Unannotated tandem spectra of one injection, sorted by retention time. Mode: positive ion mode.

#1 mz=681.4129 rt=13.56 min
Mass|norm. int.
457.181|180
481.212|582
495.264|206
513.240|999
514.244|261
535.295|218
537.279|516
569.303|790
570.310|271
591.361|285
593.339|272
625.366|348
626.362|144
681.420|137

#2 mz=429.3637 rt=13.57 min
Mass|norm. int.
109.100|51
137.094|73
149.093|98
163.112|241
165.090|999
166.092|94
175.114|52
177.088|212
177.127|100
187.112|64
191.105|214
201.126|74
205.122|197
219.134|90

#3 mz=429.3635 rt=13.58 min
Mass|norm. int.
135.079|51
137.095|67
149.094|123
163.111|189
165.090|999
166.094|82
173.132|54
175.110|79
177.090|226
191.105|195
201.127|53
205.122|266
219.137|116
233.153|63

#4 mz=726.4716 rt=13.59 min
Mass|norm. int.
184.072|181
496.271|97
513.239|141
551.335|94
552.325|103
569.303|227
608.375|95
625.358|170
626.365|170
647.425|97
681.414|123
685.434|999
686.434|507
687.439|148

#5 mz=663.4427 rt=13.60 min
Mass|norm. int.
327.076|36
383.143|101
384.141|33
439.205|241
440.209|47
495.264|999
496.266|265
497.274|49
551.331|412
552.332|155
607.391|226
608.389|82
609.388|44

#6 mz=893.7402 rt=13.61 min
Mass|norm. int.
137.058|39
163.108|130
165.090|410
166.094|78
191.106|100
205.125|57
219.136|59
401.345|49
429.371|999
430.377|357
431.378|51

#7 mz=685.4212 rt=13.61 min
Mass|norm. int.
107.082|380
123.116|243
169.029|310
175.131|278
189.157|214
481.207|343
482.213|238
513.241|223
514.236|304
536.303|216
570.332|258
573.487|999
574.492|389
683.536|455

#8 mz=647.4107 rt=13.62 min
Mass|norm. int.
145.099|129
192.094|130
367.115|216
423.163|345
424.175|138
461.363|129
479.231|999
480.235|247
535.296|987
536.303|384
537.291|171
591.364|771
592.359|225
593.383|257

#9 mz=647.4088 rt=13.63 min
Mass|norm. int.
107.084|153
159.121|154
345.163|176
367.106|283
379.297|220
423.174|689
424.172|276
479.233|999
480.236|343
535.289|671
536.297|347
537.291|130
591.354|728
592.371|174

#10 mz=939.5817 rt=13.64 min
Mass|norm. int.
314.276|776
337.267|396
497.303|318
659.365|694
660.370|471
661.363|434
683.356|999

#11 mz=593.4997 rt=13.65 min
Mass|norm. int.
95.082|68
109.099|81
121.099|79
123.115|106
137.132|73
257.250|130
263.241|123
310.313|85
313.273|999
314.277|192
337.275|599
338.279|163
575.509|94
576.496|69

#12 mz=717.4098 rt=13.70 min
Mass|norm. int.
402.284|184
416.305|128
497.275|202
498.283|85
515.248|76
656.399|95
669.404|923
670.409|528
671.414|141
687.415|161
702.333|78
702.399|999
703.404|452
704.406|127

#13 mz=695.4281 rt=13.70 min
Mass|norm. int.
190.899|91
403.202|56
423.174|137
453.187|60
479.230|434
480.245|101
509.241|138
535.296|999
536.298|311
591.360|685
592.361|267
593.362|51
647.419|473
648.424|195

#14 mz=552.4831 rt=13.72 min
Mass|norm. int.
95.065|45
135.112|45
195.099|81
209.082|42
233.223|39
234.227|41
250.249|142
262.251|999
263.252|160
264.255|40
280.265|122
517.489|39
550.578|39
550.626|104

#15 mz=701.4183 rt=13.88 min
Mass|norm. int.
123.034|145
161.136|200
183.037|185
184.072|326
236.106|134
263.233|199
313.273|179
573.482|449
575.503|999
576.508|254
671.369|207
699.560|204

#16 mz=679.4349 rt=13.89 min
Mass|norm. int.
437.187|139
493.247|637
494.250|144
495.264|275
496.269|107
511.260|100
549.312|999
550.318|282
551.326|170
605.376|986
606.377|354
661.438|571
662.441|313
679.442|176

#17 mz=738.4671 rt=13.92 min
Mass|norm. int.
439.200|228
495.265|260
511.263|596
512.263|136
549.307|85
551.333|232
567.321|999
568.325|315
623.390|934
624.383|336
647.424|81
679.452|531
680.452|266
681.452|100

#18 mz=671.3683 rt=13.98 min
Mass|norm. int.
99.076|478
225.076|490
239.089|509
268.980|515
300.064|503
355.068|999

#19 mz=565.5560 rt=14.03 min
Mass|norm. int.
97.098|110
179.107|63
191.069|62
208.893|58
209.080|60
281.290|249
282.278|721
283.277|165
299.310|237
300.311|56
309.322|181
310.306|999
311.315|290
327.327|75

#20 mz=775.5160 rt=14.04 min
Mass|norm. int.
95.086|74
97.027|37
185.039|72
239.235|70
243.084|32
313.271|71
335.254|64
475.324|40
497.307|999
498.317|172
499.313|69
519.294|755
520.293|236
521.297|76

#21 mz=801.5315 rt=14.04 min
Mass|norm. int.
83.086|120
101.063|56
139.078|81
337.276|131
499.309|56
521.238|74
521.309|999
522.311|207
523.310|71
621.491|78

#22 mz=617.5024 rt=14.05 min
Mass|norm. int.
337.272|322
338.273|224
339.287|184
393.973|225
413.976|203
415.976|208
455.987|190
475.997|340
477.987|457
540.006|999
558.021|408
599.498|273
600.508|292
617.510|895

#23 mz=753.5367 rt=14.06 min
Mass|norm. int.
131.084|103
163.107|73
175.149|91
219.180|75
239.236|161
261.222|312
262.219|93
313.271|999
314.274|269
335.255|579
573.476|178
574.472|78
647.422|206
648.425|151

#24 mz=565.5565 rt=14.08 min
Mass|norm. int.
281.294|188
282.279|990
283.283|172
299.303|155
300.306|35
309.327|145
310.310|999
311.310|182
327.336|122
328.342|42

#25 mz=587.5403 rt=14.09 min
Mass|norm. int.
95.084|191
117.068|131
123.041|108
125.989|106
149.117|110
205.080|110
243.215|143
261.221|212
290.921|106
313.280|400
393.964|159
475.986|165
496.002|140
558.018|999

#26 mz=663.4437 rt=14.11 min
Mass|norm. int.
327.079|76
383.136|124
439.203|327
440.202|130
495.265|999
496.267|265
497.273|36
551.328|477
552.331|142
553.335|31
607.390|160
608.396|68
663.446|69

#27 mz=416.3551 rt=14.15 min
Mass|norm. int.
91.050|49
117.073|51
119.086|60
129.067|53
133.077|51
150.066|232
151.074|999
152.081|170
163.075|60
164.084|57
177.017|53
191.105|379
221.116|60

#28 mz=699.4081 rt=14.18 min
Mass|norm. int.
119.082|66
120.059|41
123.043|72
123.110|43
139.115|37
175.140|41
183.044|48
267.121|41
313.276|43
573.502|37
575.503|168
576.494|65
671.380|42
699.412|999

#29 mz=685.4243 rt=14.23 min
Mass|norm. int.
93.070|29
112.994|42
161.134|41
163.070|28
261.217|59
317.258|28
573.490|125
574.481|39
683.361|35
683.544|45
685.434|999

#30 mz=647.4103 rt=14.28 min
Mass|norm. int.
192.996|43
367.114|90
369.085|44
423.168|234
425.150|41
479.230|398
480.242|149
535.298|999
536.301|331
537.287|110
591.281|43
591.358|689
592.362|402
593.362|61

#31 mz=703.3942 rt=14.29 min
Mass|norm. int.
277.063|52
313.276|45
483.226|136
575.502|149
576.498|52
631.312|43
645.373|121
655.350|52
671.385|999
672.389|448
673.389|95
685.399|127
686.406|75
701.433|185

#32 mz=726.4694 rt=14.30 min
Mass|norm. int.
495.266|112
496.266|108
535.292|157
551.326|95
591.358|386
592.363|118
593.365|84
608.402|100
647.421|999
648.426|528
649.434|131
683.422|92
685.440|645
686.440|141

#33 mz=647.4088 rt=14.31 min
Mass|norm. int.
403.200|34
423.169|175
479.234|475
480.233|180
481.241|36
535.298|999
536.298|378
537.280|55
537.306|50
591.357|918
592.361|346
593.363|74

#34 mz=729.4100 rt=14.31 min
Mass|norm. int.
184.073|150
195.140|202
535.302|278
591.365|300
592.360|220
647.421|999
648.422|816
649.418|184
683.414|142
684.423|163
685.336|131
685.439|835
686.442|526
687.451|139

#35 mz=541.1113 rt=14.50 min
Mass|norm. int.
167.056|178
237.105|200
256.264|999
257.267|222
281.299|237
282.276|162
283.263|176
284.294|448
285.291|250
299.067|375
301.062|308
311.296|555
312.296|362
351.173|206

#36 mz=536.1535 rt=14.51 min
Mass|norm. int.
149.042|324
167.053|400
225.040|174
239.093|247
281.050|222
282.048|195
282.280|264
299.060|999
300.061|439
301.060|176
336.804|161
344.978|223
359.031|162
415.037|177

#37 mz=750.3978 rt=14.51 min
Mass|norm. int.
620.472|33
637.469|32
693.357|37
709.379|999
710.382|263
711.379|483
712.386|100
713.383|37

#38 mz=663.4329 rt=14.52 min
Mass|norm. int.
383.140|124
384.139|31
439.204|314
440.202|100
495.266|999
496.269|271
497.280|66
551.327|508
552.335|184
607.389|185
608.397|47

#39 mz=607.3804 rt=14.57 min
Mass|norm. int.
123.115|42
179.072|58
207.116|41
327.077|126
383.135|194
384.140|45
439.203|556
440.206|198
495.265|999
496.270|443
551.324|122
552.338|63

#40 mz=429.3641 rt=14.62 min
Mass|norm. int.
136.084|49
137.096|106
149.096|130
163.111|116
164.081|194
165.090|999
166.095|100
175.110|65
177.088|153
191.108|80
201.124|45
204.114|39
205.122|167
219.136|76

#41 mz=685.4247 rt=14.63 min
Mass|norm. int.
95.086|795
111.115|776
133.099|892
221.112|999
237.100|766
255.124|844
263.122|747
276.197|844
287.116|766
574.491|912
575.498|950
683.506|785
683.585|941

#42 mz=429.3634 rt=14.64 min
Mass|norm. int.
137.093|63
149.094|106
163.110|105
164.082|164
165.090|999
166.094|137
175.109|35
177.090|118
187.111|58
191.107|135
205.122|199
219.137|77
233.153|47
429.369|48

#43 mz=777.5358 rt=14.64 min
Mass|norm. int.
184.074|267
185.045|240
237.107|234
497.309|999
521.316|832
522.312|419

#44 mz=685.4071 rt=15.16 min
Mass|norm. int.
87.037|764
163.152|721
193.081|921
253.140|999
437.193|981
683.419|973

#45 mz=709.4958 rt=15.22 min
Mass|norm. int.
439.209|168
440.202|105
495.263|999
496.262|257
551.333|773
552.329|274
607.336|92
607.392|672
608.386|243
609.408|92
663.458|184
664.467|152
665.454|97
707.471|133

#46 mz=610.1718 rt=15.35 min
Mass|norm. int.
149.044|180
167.056|453
221.084|252
239.093|593
240.095|148
281.052|153
285.012|556
299.061|619
300.061|191
355.069|999
356.070|439
357.070|215
415.035|151
418.995|226

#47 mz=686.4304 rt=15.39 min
Mass|norm. int.
209.079|58
272.086|37
344.233|45
686.438|999

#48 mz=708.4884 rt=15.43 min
Mass|norm. int.
267.156|79
439.203|168
440.207|90
495.206|83
495.266|999
496.270|281
551.328|928
552.328|329
553.339|98
607.392|430
608.398|285
609.402|91
663.452|342
664.452|196

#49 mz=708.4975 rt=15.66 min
Mass|norm. int.
439.205|169
440.203|61
495.266|999
496.270|316
497.271|88
551.327|860
552.334|309
553.334|83
607.391|719
608.395|225
609.399|63
663.452|409
664.458|240
665.466|58

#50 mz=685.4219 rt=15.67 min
Mass|norm. int.
685.270|6
685.435|999

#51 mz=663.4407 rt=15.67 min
Mass|norm. int.
363.174|36
383.149|39
439.141|61
439.203|315
440.211|80
495.265|999
496.266|385
497.275|89
551.326|409
552.333|348
553.340|82
554.357|35
607.393|277
608.400|151

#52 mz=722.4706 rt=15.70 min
Mass|norm. int.
439.206|53
495.265|189
496.271|92
551.327|229
552.329|105
607.392|141
608.393|56
663.447|86
664.456|54
685.433|999

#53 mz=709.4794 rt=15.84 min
Mass|norm. int.
439.201|189
440.208|69
495.265|999
496.270|310
497.269|41
551.328|948
552.333|316
553.334|61
607.390|657
608.395|307
609.393|82
663.451|357
664.455|181
665.450|54

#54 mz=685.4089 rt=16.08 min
Mass|norm. int.
184.972|742
295.045|689
295.153|999
326.136|613

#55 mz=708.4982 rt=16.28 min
Mass|norm. int.
383.138|65
439.203|212
495.264|787
496.217|53
496.268|353
497.269|60
551.328|999
552.334|257
553.335|56
607.391|652
608.397|339
663.453|383
664.458|289
665.462|70

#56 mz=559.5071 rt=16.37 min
Mass|norm. int.
197.081|45
209.077|47
397.167|44
559.515|999

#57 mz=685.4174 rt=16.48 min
Mass|norm. int.
181.085|780
197.078|875
251.130|761
295.148|999
327.172|752

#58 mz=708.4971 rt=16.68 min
Mass|norm. int.
134.982|103
209.078|77
439.203|319
495.180|92
495.265|922
496.271|240
551.328|999
552.331|407
553.330|98
595.477|114
607.390|764
608.384|244
663.454|491
664.445|254

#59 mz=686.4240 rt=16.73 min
Mass|norm. int.
123.040|955
137.057|999
683.628|836

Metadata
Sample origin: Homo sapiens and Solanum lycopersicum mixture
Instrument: maXis
Extract: 70/30 methanol/water, SPE Oasis HLB
Material: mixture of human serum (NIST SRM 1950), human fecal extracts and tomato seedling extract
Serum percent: 75
Dataset: Gradient benchmark dataset for ordination methods (q-TOF data only)
